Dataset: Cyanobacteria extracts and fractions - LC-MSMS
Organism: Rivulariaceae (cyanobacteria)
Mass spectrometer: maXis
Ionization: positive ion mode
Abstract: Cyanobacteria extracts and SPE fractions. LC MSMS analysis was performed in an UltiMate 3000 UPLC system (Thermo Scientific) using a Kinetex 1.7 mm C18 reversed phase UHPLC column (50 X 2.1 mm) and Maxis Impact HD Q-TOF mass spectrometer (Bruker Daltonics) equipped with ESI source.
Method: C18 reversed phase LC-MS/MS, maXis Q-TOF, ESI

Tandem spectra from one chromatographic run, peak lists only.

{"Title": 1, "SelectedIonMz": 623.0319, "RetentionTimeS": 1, "ms2": [[623.032, 100], [540.003, 84], [477.985, 30], [558.014, 27], [393.963, 20], [475.989, 19], [455.983, 16], [413.969, 12], [415.966, 11], [331.944, 10], [541.005, 10], [351.950, 7], [289.930, 6], [457.978, 5]]}

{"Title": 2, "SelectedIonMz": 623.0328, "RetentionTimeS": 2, "ms2": [[623.032, 100], [540.004, 81], [477.984, 31], [558.015, 28], [455.982, 17], [393.963, 17], [475.990, 17], [415.965, 11], [413.970, 11], [331.943, 9], [541.005, 9], [289.930, 8], [351.950, 7], [457.980, 6]]}

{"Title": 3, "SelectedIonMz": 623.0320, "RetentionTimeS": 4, "ms2": [[623.032, 100], [540.004, 80], [477.985, 34], [558.015, 27], [393.963, 18], [455.982, 17], [475.989, 16], [413.971, 12], [415.966, 11], [541.007, 9], [331.944, 9], [351.950, 7], [289.930, 6], [457.978, 6]]}

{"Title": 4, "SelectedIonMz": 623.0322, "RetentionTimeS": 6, "ms2": [[623.032, 100], [540.004, 74], [477.985, 28], [558.015, 24], [393.963, 17], [475.991, 16], [455.983, 14], [415.966, 10], [541.005, 9], [331.942, 8], [413.970, 8], [351.950, 5], [457.977, 4], [289.929, 4]]}

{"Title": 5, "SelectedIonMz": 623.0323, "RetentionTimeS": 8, "ms2": [[623.032, 100], [540.004, 82], [477.985, 29], [558.015, 26], [475.991, 17], [393.963, 16], [455.982, 13], [415.965, 11], [413.971, 10], [541.008, 8], [331.942, 7], [351.952, 6], [290.913, 5], [289.929, 4]]}

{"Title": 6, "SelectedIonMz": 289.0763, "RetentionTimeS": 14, "ms2": [[289.076, 100], [128.990, 13], [183.041, 10], [151.048, 7], [152.961, 5], [201.049, 4], [150.924, 4], [150.946, 4], [170.933, 3], [100.973, 3], [270.997, 3], [225.030, 3], [194.984, 3], [176.037, 3]]}

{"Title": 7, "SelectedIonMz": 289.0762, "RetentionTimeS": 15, "ms2": [[289.077, 100], [152.921, 16], [183.042, 14], [128.987, 11], [170.931, 7], [188.947, 6], [187.008, 5], [213.025, 5], [198.070, 4], [198.048, 4], [231.035, 4], [163.006, 4], [287.111, 4], [168.996, 3]]}

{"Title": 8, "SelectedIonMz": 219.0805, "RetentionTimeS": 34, "ms2": [[158.983, 100], [160.979, 95], [145.953, 49], [134.928, 45], [127.941, 33], [140.970, 30], [142.966, 26], [143.957, 20], [122.956, 15], [78.986, 11], [178.990, 10], [144.949, 9], [150.926, 7], [125.943, 7]]}

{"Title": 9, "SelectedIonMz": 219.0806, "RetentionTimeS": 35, "ms2": [[160.978, 100], [158.982, 83], [145.953, 46], [134.928, 43], [140.970, 29], [142.967, 28], [122.957, 17], [143.957, 17], [127.938, 15], [205.962, 12], [144.944, 10], [125.945, 10], [132.935, 8], [152.941, 8]]}

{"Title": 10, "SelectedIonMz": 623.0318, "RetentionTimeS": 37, "ms2": [[623.032, 100], [540.004, 76], [477.985, 30], [558.014, 25], [393.963, 19], [475.991, 16], [455.983, 15], [413.971, 12], [415.966, 9], [331.943, 9], [541.007, 8], [351.950, 5], [353.945, 5], [457.978, 4]]}

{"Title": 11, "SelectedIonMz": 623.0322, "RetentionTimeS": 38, "ms2": [[623.032, 100], [540.004, 82], [477.985, 31], [558.014, 26], [475.991, 21], [393.963, 18], [455.982, 15], [413.970, 11], [415.967, 10], [541.006, 10], [331.943, 8], [351.952, 5], [289.931, 5], [457.978, 4]]}

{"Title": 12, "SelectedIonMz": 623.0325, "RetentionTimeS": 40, "ms2": [[623.032, 100], [540.003, 82], [477.985, 29], [558.015, 26], [475.990, 19], [393.964, 18], [455.981, 15], [413.970, 13], [415.965, 10], [331.943, 9], [541.005, 9], [351.949, 7], [457.978, 5], [373.955, 4]]}

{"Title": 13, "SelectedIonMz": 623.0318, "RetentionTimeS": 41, "ms2": [[623.031, 100], [540.004, 86], [477.985, 33], [558.014, 25], [455.983, 18], [393.964, 17], [475.990, 16], [413.971, 11], [415.965, 9], [541.006, 9], [331.943, 8], [351.952, 7], [457.979, 5], [289.931, 5]]}

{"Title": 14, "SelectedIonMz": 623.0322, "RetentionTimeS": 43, "ms2": [[623.032, 100], [540.004, 80], [477.985, 32], [558.015, 29], [475.989, 21], [393.963, 20], [455.984, 15], [413.969, 13], [415.966, 11], [331.943, 10], [541.007, 9], [351.951, 6], [289.931, 6], [457.979, 5]]}

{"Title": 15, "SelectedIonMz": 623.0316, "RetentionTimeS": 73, "ms2": [[623.032, 100], [540.004, 83], [477.985, 29], [558.015, 25], [393.964, 18], [475.989, 16], [455.983, 14], [331.943, 10], [413.969, 10], [541.007, 9], [415.966, 8], [351.950, 6], [457.975, 6], [289.930, 5]]}

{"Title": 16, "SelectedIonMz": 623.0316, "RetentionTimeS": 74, "ms2": [[623.032, 100], [540.004, 85], [477.985, 34], [558.015, 30], [475.990, 18], [393.963, 18], [455.984, 16], [413.970, 11], [415.966, 11], [331.944, 11], [541.005, 9], [351.950, 8], [457.979, 6], [289.931, 5]]}

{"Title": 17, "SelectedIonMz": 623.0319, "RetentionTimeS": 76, "ms2": [[623.032, 100], [540.004, 88], [477.986, 32], [558.015, 30], [393.963, 19], [475.990, 18], [455.982, 16], [413.969, 12], [415.965, 10], [331.944, 10], [541.007, 8], [289.929, 7], [351.951, 7], [457.978, 6]]}

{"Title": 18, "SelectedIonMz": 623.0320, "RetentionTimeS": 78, "ms2": [[623.031, 100], [540.004, 77], [477.985, 31], [558.015, 25], [393.962, 17], [475.989, 17], [455.983, 14], [415.965, 10], [413.970, 9], [541.008, 9], [331.942, 8], [351.949, 5], [457.980, 5], [289.930, 4]]}

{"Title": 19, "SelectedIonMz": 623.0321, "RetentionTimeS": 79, "ms2": [[623.032, 100], [540.004, 79], [477.985, 31], [558.015, 25], [475.990, 17], [455.982, 16], [393.963, 16], [413.969, 10], [541.006, 9], [415.965, 9], [331.943, 9], [351.949, 5], [457.977, 5], [289.929, 5]]}

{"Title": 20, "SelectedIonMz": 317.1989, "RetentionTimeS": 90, "ms2": [[162.950, 100], [180.962, 82], [84.925, 30], [198.974, 20], [240.970, 9], [102.938, 3]]}

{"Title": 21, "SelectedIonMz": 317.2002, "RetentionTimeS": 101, "ms2": [[162.950, 100], [180.963, 81], [84.926, 30], [198.974, 20], [240.971, 7], [134.952, 3], [102.940, 3], [163.952, 3]]}

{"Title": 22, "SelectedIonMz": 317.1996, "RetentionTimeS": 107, "ms2": [[162.950, 100], [180.962, 97], [84.926, 33], [198.975, 23], [240.969, 7], [102.939, 5], [134.952, 4], [133.076, 3], [163.952, 3]]}

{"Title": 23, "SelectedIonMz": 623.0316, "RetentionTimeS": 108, "ms2": [[623.031, 100], [540.004, 81], [477.985, 32], [558.015, 27], [475.989, 21], [393.962, 18], [455.985, 16], [415.967, 12], [413.969, 11], [331.943, 11], [541.007, 9], [351.951, 7], [457.977, 7], [289.932, 5]]}

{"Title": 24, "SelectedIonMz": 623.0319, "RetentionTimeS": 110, "ms2": [[623.031, 100], [540.004, 82], [477.985, 31], [558.016, 28], [393.963, 20], [475.989, 19], [455.982, 15], [413.970, 12], [415.964, 12], [541.007, 11], [331.943, 10], [289.931, 7], [351.951, 7], [457.978, 5]]}

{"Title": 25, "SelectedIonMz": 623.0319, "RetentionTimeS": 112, "ms2": [[623.032, 100], [540.004, 89], [477.984, 31], [558.015, 27], [393.963, 19], [475.990, 18], [455.983, 17], [415.966, 13], [413.970, 11], [331.943, 10], [541.007, 9], [351.950, 6], [457.978, 5], [353.946, 5]]}

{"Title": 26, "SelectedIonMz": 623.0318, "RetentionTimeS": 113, "ms2": [[623.032, 100], [540.004, 86], [477.985, 34], [558.015, 28], [475.989, 19], [393.963, 18], [455.982, 16], [413.969, 12], [415.967, 12], [541.007, 10], [331.944, 9], [351.950, 6], [457.978, 5], [289.929, 5]]}

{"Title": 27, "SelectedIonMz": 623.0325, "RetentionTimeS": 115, "ms2": [[623.032, 100], [540.004, 74], [477.985, 31], [558.015, 23], [393.962, 14], [475.990, 13], [455.982, 12], [413.971, 11], [415.965, 9], [541.005, 9], [331.944, 8], [351.950, 6], [289.930, 5], [457.978, 4]]}

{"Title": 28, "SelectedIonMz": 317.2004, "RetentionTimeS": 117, "ms2": [[162.950, 100], [180.962, 71], [84.925, 35], [198.974, 21], [240.971, 10], [134.951, 3], [163.952, 3]]}

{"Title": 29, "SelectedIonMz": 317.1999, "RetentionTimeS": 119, "ms2": [[162.950, 100], [180.962, 73], [84.926, 28], [198.974, 20], [134.952, 5], [152.963, 3], [133.077, 3]]}

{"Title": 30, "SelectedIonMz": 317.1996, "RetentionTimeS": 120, "ms2": [[162.950, 100], [180.963, 84], [84.926, 28], [198.975, 23], [240.970, 7], [152.966, 3], [102.939, 3]]}

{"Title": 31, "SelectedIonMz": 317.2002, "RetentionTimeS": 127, "ms2": [[162.950, 100], [180.962, 78], [84.926, 29], [198.974, 20], [240.969, 7]]}

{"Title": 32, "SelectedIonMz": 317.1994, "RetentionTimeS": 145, "ms2": [[162.950, 100], [180.962, 85], [84.926, 31], [198.975, 25], [240.971, 10]]}

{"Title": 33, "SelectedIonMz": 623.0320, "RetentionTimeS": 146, "ms2": [[623.031, 100], [540.003, 80], [477.985, 30], [558.014, 26], [393.963, 19], [475.989, 18], [455.982, 15], [413.970, 12], [415.966, 11], [331.943, 11], [541.005, 10], [351.951, 7], [457.978, 5], [289.930, 5]]}

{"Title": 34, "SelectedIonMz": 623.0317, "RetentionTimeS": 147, "ms2": [[623.031, 100], [540.003, 80], [477.985, 31], [558.014, 25], [393.963, 17], [475.989, 16], [455.983, 14], [415.966, 11], [413.970, 11], [331.943, 9], [541.005, 9], [351.949, 6], [457.978, 6], [289.928, 5]]}

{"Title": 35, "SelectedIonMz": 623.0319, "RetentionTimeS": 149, "ms2": [[623.032, 100], [540.004, 87], [477.985, 31], [558.015, 28], [393.963, 20], [475.990, 18], [455.982, 17], [413.970, 13], [541.006, 11], [331.943, 11], [415.965, 11], [351.950, 7], [457.979, 6], [289.931, 6]]}

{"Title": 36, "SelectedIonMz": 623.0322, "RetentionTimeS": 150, "ms2": [[623.032, 100], [540.004, 79], [477.985, 30], [558.015, 26], [393.963, 18], [475.990, 17], [455.983, 16], [415.966, 12], [413.970, 10], [541.006, 9], [331.944, 9], [351.951, 5], [457.981, 5], [353.947, 4]]}

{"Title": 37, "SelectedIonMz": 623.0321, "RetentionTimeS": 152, "ms2": [[623.032, 100], [540.004, 81], [477.985, 29], [558.014, 27], [393.964, 18], [475.990, 17], [455.982, 16], [413.970, 12], [415.965, 11], [541.006, 10], [331.943, 10], [351.951, 7], [457.979, 5], [289.929, 5]]}

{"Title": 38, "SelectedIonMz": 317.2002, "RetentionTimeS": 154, "ms2": [[162.950, 100], [180.962, 76], [84.926, 34], [198.974, 20], [240.971, 10], [102.939, 4], [134.952, 3]]}

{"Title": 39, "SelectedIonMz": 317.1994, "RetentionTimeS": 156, "ms2": [[162.950, 100], [180.962, 77], [84.926, 27], [198.974, 18], [240.972, 8], [163.952, 4]]}

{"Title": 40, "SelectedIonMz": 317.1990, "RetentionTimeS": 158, "ms2": [[162.950, 100], [180.962, 77], [198.975, 26], [84.926, 25], [240.971, 7], [134.954, 3], [161.073, 3]]}

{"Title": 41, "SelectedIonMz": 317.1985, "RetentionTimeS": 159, "ms2": [[162.950, 100], [180.962, 74], [84.926, 33], [198.974, 22], [163.953, 4], [240.971, 4], [119.057, 4]]}

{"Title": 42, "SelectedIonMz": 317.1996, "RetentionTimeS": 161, "ms2": [[162.950, 100], [180.963, 88], [84.926, 38], [198.974, 17], [240.972, 8], [102.938, 6], [134.951, 4], [161.072, 3], [145.074, 3]]}

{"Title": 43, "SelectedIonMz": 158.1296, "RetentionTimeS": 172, "ms2": [[78.986, 100], [94.976, 27], [63.961, 20], [115.977, 14], [103.983, 10], [85.970, 8], [124.982, 6], [116.970, 4], [117.969, 4], [106.970, 3]]}

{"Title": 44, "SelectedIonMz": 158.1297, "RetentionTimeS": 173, "ms2": [[78.986, 100], [94.976, 23], [63.961, 21], [85.970, 19], [103.983, 13], [80.981, 9], [115.975, 8], [62.952, 4], [124.982, 4]]}

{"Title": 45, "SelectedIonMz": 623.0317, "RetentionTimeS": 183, "ms2": [[623.031, 100], [540.004, 84], [477.984, 34], [558.015, 28], [393.964, 21], [455.981, 18], [475.990, 18], [413.970, 14], [415.965, 11], [541.009, 11], [331.942, 9], [351.950, 8], [289.930, 6], [457.979, 6]]}

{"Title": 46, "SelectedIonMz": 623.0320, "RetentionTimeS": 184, "ms2": [[623.031, 100], [540.003, 90], [477.986, 35], [558.015, 28], [393.964, 19], [475.990, 18], [455.982, 16], [415.965, 13], [413.970, 11], [541.004, 10], [331.942, 10], [457.978, 7], [351.951, 6], [289.931, 6]]}

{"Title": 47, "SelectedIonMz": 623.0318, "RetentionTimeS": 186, "ms2": [[623.031, 100], [540.003, 84], [477.985, 31], [558.015, 29], [393.963, 19], [475.989, 17], [455.983, 16], [413.969, 12], [415.966, 11], [541.006, 11], [331.943, 10], [351.950, 7], [289.930, 6], [457.977, 5]]}

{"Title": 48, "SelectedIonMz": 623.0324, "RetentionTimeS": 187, "ms2": [[623.031, 100], [540.004, 76], [477.985, 29], [558.015, 25], [393.963, 18], [475.990, 18], [455.983, 14], [413.970, 10], [415.967, 9], [541.009, 8], [331.944, 8], [351.950, 7], [457.978, 4], [289.929, 4]]}

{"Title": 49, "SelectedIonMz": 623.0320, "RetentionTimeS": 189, "ms2": [[623.032, 100], [540.004, 74], [477.985, 27], [558.015, 22], [475.990, 17], [393.963, 15], [455.983, 14], [415.965, 9], [413.970, 9], [541.007, 9], [331.944, 8], [351.951, 5], [457.979, 5], [289.930, 4]]}

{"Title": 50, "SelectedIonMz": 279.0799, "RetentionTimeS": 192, "ms2": [[201.026, 100], [279.080, 85], [219.038, 59], [173.027, 11], [202.030, 9], [220.041, 8], [180.960, 5]]}

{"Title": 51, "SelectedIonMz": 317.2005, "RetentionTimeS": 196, "ms2": [[162.950, 100], [180.962, 74], [84.926, 28], [198.974, 15], [240.970, 8], [102.938, 5], [161.071, 4], [163.950, 3], [93.035, 3]]}

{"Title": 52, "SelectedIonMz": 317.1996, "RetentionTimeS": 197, "ms2": [[162.950, 100], [180.962, 58], [84.925, 22], [198.974, 22], [240.972, 6], [134.952, 5], [147.057, 4], [181.962, 3]]}

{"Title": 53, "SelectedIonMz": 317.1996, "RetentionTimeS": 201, "ms2": [[162.950, 100], [180.962, 86], [84.926, 34], [198.975, 18], [240.968, 5], [181.964, 5], [107.054, 4], [91.021, 4], [133.075, 3], [161.073, 3], [169.078, 3]]}

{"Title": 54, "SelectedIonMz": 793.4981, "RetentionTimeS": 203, "ms2": [[223.151, 100], [225.094, 51], [249.169, 44], [633.419, 36], [183.116, 31], [123.051, 27], [333.194, 23], [515.331, 23], [497.321, 23], [155.082, 22], [251.113, 22], [547.362, 21], [565.372, 18], [205.139, 16]]}

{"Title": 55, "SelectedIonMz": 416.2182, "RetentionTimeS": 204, "ms2": [[337.158, 100], [271.108, 34], [101.029, 26], [329.152, 26], [289.119, 24], [338.163, 18], [311.140, 10], [253.098, 8], [381.185, 7], [339.163, 6], [369.185, 6], [351.172, 6], [129.027, 5], [99.013, 5]]}

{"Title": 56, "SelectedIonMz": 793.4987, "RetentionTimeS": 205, "ms2": [[223.151, 100], [249.169, 80], [225.094, 54], [183.118, 46], [155.082, 42], [633.420, 34], [333.195, 30], [224.155, 25], [497.324, 25], [215.145, 23], [147.091, 23], [123.050, 22], [515.338, 21], [565.377, 19]]}

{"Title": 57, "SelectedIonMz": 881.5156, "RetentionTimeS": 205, "ms2": [[157.025, 100], [185.024, 60], [249.081, 50], [96.996, 36], [199.040, 15], [249.169, 14], [223.150, 12], [158.028, 12], [116.990, 11], [131.005, 8], [225.093, 8], [171.044, 7], [250.084, 6], [161.058, 6]]}

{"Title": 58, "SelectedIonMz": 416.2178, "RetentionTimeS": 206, "ms2": [[337.157, 100], [271.108, 29], [289.117, 28], [329.154, 23], [338.161, 22], [101.029, 22], [311.141, 12], [381.188, 9], [351.174, 8], [365.194, 8], [330.154, 7], [339.182, 6], [369.190, 6], [290.124, 6]]}

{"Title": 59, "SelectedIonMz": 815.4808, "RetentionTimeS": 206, "ms2": [[815.481, 100], [499.324, 15], [655.409, 15], [813.469, 7], [656.408, 4], [500.322, 4], [355.058, 4], [593.407, 3], [339.133, 3], [359.021, 2], [223.153, 2], [225.024, 1], [167.031, 1], [497.307, 1]]}

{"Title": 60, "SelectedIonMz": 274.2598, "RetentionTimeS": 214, "ms2": [[274.260, 100], [256.248, 16], [88.042, 12], [106.054, 10], [230.235, 7], [188.942, 4], [152.918, 4], [170.932, 4], [148.989, 3], [257.249, 3], [136.946, 3], [150.929, 2], [166.977, 2], [70.031, 2]]}

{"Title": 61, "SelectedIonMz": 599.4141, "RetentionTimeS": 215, "ms2": [[223.151, 100], [183.116, 49], [249.168, 39], [209.098, 35], [145.076, 23], [224.156, 21], [123.052, 19], [163.087, 18], [191.085, 17], [147.093, 16], [165.068, 16], [181.100, 15], [81.000, 15], [121.037, 15]]}

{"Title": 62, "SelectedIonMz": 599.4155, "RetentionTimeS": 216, "ms2": [[223.151, 100], [183.116, 50], [209.097, 34], [249.168, 31], [145.075, 27], [80.999, 26], [123.051, 26], [147.091, 25], [119.056, 24], [224.156, 22], [96.996, 21], [161.110, 20], [173.110, 19], [121.073, 18]]}

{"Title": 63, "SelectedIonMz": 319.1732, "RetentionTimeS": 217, "ms2": [[162.950, 100], [180.962, 91], [198.975, 26], [187.078, 24], [84.926, 16], [240.971, 15], [165.063, 9], [200.085, 8], [174.068, 7], [209.092, 7], [164.948, 4], [289.117, 4], [284.153, 4], [258.984, 4]]}

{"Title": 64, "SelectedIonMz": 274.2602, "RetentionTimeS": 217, "ms2": [[274.260, 100], [256.248, 15], [88.043, 12], [106.056, 11], [136.947, 8], [172.930, 6], [152.918, 6], [154.959, 6], [170.932, 5], [84.925, 5], [102.059, 4], [162.952, 4], [188.941, 4], [212.930, 4]]}

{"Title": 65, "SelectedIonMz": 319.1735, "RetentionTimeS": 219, "ms2": [[162.950, 100], [180.963, 91], [198.974, 23], [84.926, 16], [240.971, 14], [164.948, 4], [181.967, 4], [163.953, 4], [182.961, 4], [258.985, 4]]}

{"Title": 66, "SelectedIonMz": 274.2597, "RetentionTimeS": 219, "ms2": [[274.260, 100], [256.249, 13], [88.041, 13], [170.937, 6], [84.925, 5], [106.056, 5], [95.017, 3], [136.949, 3], [257.255, 3], [197.020, 3], [133.071, 3], [152.922, 3], [135.014, 2], [102.058, 2]]}

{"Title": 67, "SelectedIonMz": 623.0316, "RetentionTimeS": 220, "ms2": [[623.032, 100], [540.003, 77], [477.986, 32], [558.015, 26], [393.963, 18], [475.990, 17], [455.982, 16], [415.967, 12], [413.969, 12], [331.943, 10], [541.008, 10], [351.950, 9], [289.930, 7], [457.978, 5]]}

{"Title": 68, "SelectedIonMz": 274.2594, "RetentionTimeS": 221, "ms2": [[274.259, 100], [256.247, 19], [106.055, 12], [230.230, 7], [88.042, 6], [188.947, 4], [152.919, 4], [190.943, 3], [257.248, 3], [102.059, 3], [154.918, 3], [84.925, 2], [156.949, 2], [172.930, 2]]}

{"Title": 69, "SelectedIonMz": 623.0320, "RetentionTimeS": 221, "ms2": [[623.032, 100], [540.004, 85], [477.986, 34], [558.014, 29], [475.989, 21], [393.964, 19], [455.982, 16], [413.971, 12], [415.966, 11], [331.943, 11], [541.006, 10], [351.950, 7], [289.931, 5], [457.980, 5]]}

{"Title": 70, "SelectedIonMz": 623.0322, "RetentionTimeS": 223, "ms2": [[623.031, 100], [540.004, 89], [477.985, 32], [558.015, 32], [455.983, 21], [475.990, 19], [393.962, 18], [413.970, 13], [541.007, 12], [331.943, 12], [415.967, 10], [351.950, 8], [457.979, 6], [289.929, 6]]}

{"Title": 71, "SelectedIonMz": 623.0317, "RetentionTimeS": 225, "ms2": [[623.033, 100], [540.004, 92], [477.986, 36], [558.016, 29], [393.963, 19], [475.989, 18], [455.982, 16], [415.965, 13], [413.970, 11], [541.007, 10], [331.943, 10], [351.951, 5], [291.926, 5], [457.979, 5]]}

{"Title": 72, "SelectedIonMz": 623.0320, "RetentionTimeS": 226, "ms2": [[623.032, 100], [540.004, 87], [477.984, 32], [558.016, 26], [393.963, 21], [475.990, 20], [455.982, 18], [413.970, 13], [415.966, 12], [331.943, 10], [541.005, 10], [351.950, 6], [457.979, 6], [289.929, 6]]}

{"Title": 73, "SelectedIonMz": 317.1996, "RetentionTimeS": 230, "ms2": [[162.950, 100], [180.962, 80], [84.925, 43], [198.976, 23], [240.971, 10], [102.939, 4], [163.954, 4], [173.073, 3], [161.072, 3]]}

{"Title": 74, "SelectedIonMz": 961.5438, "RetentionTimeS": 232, "ms2": [[157.026, 100], [249.081, 67], [185.023, 59], [96.997, 33], [116.989, 16], [223.152, 14], [199.039, 11], [183.114, 10], [644.017, 9], [339.179, 9], [249.169, 8], [131.007, 8], [413.226, 8], [205.138, 8]]}

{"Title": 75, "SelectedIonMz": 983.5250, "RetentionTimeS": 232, "ms2": [[983.525, 100], [981.510, 20], [507.182, 8], [185.021, 4], [981.440, 3], [499.308, 3], [508.188, 3]]}

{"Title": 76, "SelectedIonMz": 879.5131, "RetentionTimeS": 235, "ms2": [[879.512, 100], [403.164, 10], [499.322, 4], [404.172, 3], [877.494, 2], [129.025, 2], [669.321, 2], [205.136, 1], [185.023, 1], [636.276, 1], [403.012, 1], [158.939, 1], [249.168, 1], [459.136, 1]]}

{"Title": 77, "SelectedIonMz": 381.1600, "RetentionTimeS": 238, "ms2": [[142.912, 100], [381.161, 39], [339.184, 10], [136.949, 5], [144.905, 4], [119.056, 4], [229.079, 4], [202.097, 3], [335.136, 3], [357.204, 3], [379.237, 3], [177.066, 3]]}

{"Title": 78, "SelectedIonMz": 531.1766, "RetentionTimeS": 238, "ms2": [[393.154, 100], [411.164, 94], [375.142, 73], [295.182, 46], [313.196, 37], [394.159, 26], [376.147, 19], [429.174, 16], [413.172, 15], [453.157, 14], [471.176, 13], [277.167, 12], [412.172, 12], [331.202, 11]]}

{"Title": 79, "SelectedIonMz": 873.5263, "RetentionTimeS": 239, "ms2": [[223.151, 100], [249.170, 75], [155.082, 75], [183.116, 37], [305.127, 30], [123.052, 23], [595.360, 23], [413.223, 21], [627.385, 21], [163.088, 20], [231.156, 20], [713.451, 19], [205.136, 19], [215.146, 17]]}

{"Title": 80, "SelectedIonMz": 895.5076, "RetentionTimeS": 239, "ms2": [[895.508, 100], [419.160, 8], [499.322, 8], [500.326, 3], [893.489, 3], [420.166, 2], [501.328, 1], [337.160, 1], [456.229, 1], [185.026, 1], [851.526, 1], [347.139, 1], [893.989, 1], [101.027, 1]]}

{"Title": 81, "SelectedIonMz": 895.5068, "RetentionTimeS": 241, "ms2": [[895.503, 100], [893.489, 82], [419.155, 15], [651.296, 14], [121.073, 9], [223.151, 8], [96.997, 7], [563.255, 7], [187.124, 7], [153.105, 7], [339.183, 7], [183.115, 7], [101.027, 6], [497.295, 6]]}

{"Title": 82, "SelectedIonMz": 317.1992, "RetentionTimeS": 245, "ms2": [[162.950, 100], [180.962, 84], [84.926, 25], [198.974, 24], [119.055, 7], [93.037, 7], [161.074, 7], [181.964, 5], [134.951, 5], [147.056, 5], [177.069, 4], [102.939, 4], [240.971, 4], [107.053, 4]]}

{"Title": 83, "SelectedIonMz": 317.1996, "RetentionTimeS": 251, "ms2": [[162.950, 100], [180.963, 78], [198.974, 31], [84.926, 24], [105.039, 7], [161.072, 5], [133.073, 5], [240.971, 5], [102.939, 5], [95.054, 4], [197.111, 4], [143.059, 3], [121.071, 3], [199.129, 3]]}

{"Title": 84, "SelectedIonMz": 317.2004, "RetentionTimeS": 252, "ms2": [[162.950, 100], [180.962, 75], [84.926, 35], [198.975, 22], [119.055, 8], [159.093, 8], [134.953, 8], [133.075, 6], [240.969, 6], [105.038, 6], [157.074, 5], [145.075, 5], [147.923, 5], [107.053, 4]]}

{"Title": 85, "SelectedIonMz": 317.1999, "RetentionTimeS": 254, "ms2": [[162.950, 100], [180.962, 74], [84.925, 38], [198.974, 31], [240.972, 9], [105.040, 8], [102.940, 7], [185.113, 7], [119.055, 7], [91.019, 6], [147.090, 6], [157.075, 6], [93.037, 5], [134.951, 5]]}

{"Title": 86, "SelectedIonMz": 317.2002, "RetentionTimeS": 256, "ms2": [[162.950, 100], [180.962, 84], [84.925, 30], [198.975, 28], [240.971, 13], [134.953, 10], [145.075, 8], [102.939, 7], [93.036, 6], [175.088, 6], [143.062, 5], [157.077, 5], [131.058, 5], [223.130, 5]]}

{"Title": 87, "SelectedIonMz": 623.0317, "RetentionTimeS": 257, "ms2": [[623.032, 100], [540.004, 82], [477.985, 32], [558.016, 27], [475.990, 20], [393.963, 18], [455.982, 17], [413.970, 13], [415.966, 11], [331.943, 10], [541.009, 9], [351.951, 7], [457.981, 6], [289.930, 5]]}

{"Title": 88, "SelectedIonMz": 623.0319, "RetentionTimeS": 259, "ms2": [[623.032, 100], [540.004, 79], [477.985, 37], [558.015, 28], [475.989, 19], [393.963, 19], [455.984, 18], [413.972, 13], [331.943, 10], [415.966, 10], [541.007, 9], [351.952, 8], [289.930, 7], [457.979, 6]]}

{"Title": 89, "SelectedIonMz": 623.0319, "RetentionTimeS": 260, "ms2": [[623.032, 100], [540.004, 87], [477.986, 35], [558.016, 31], [393.964, 21], [475.990, 21], [455.983, 18], [413.971, 12], [415.966, 12], [541.008, 11], [331.943, 9], [457.980, 6], [289.931, 6], [351.950, 6]]}

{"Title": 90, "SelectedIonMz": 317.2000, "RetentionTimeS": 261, "ms2": [[162.949, 100], [180.963, 96], [84.926, 39], [198.975, 25], [119.055, 12], [240.969, 12], [165.069, 9], [177.071, 7], [151.089, 7], [135.089, 7], [197.113, 7], [173.077, 7], [117.040, 7], [213.147, 7]]}

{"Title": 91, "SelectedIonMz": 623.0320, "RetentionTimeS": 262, "ms2": [[623.032, 100], [540.004, 82], [477.986, 30], [558.016, 28], [393.963, 18], [475.991, 16], [455.983, 15], [413.971, 11], [415.967, 11], [331.942, 9], [541.006, 9], [351.950, 7], [457.979, 5], [289.929, 5]]}
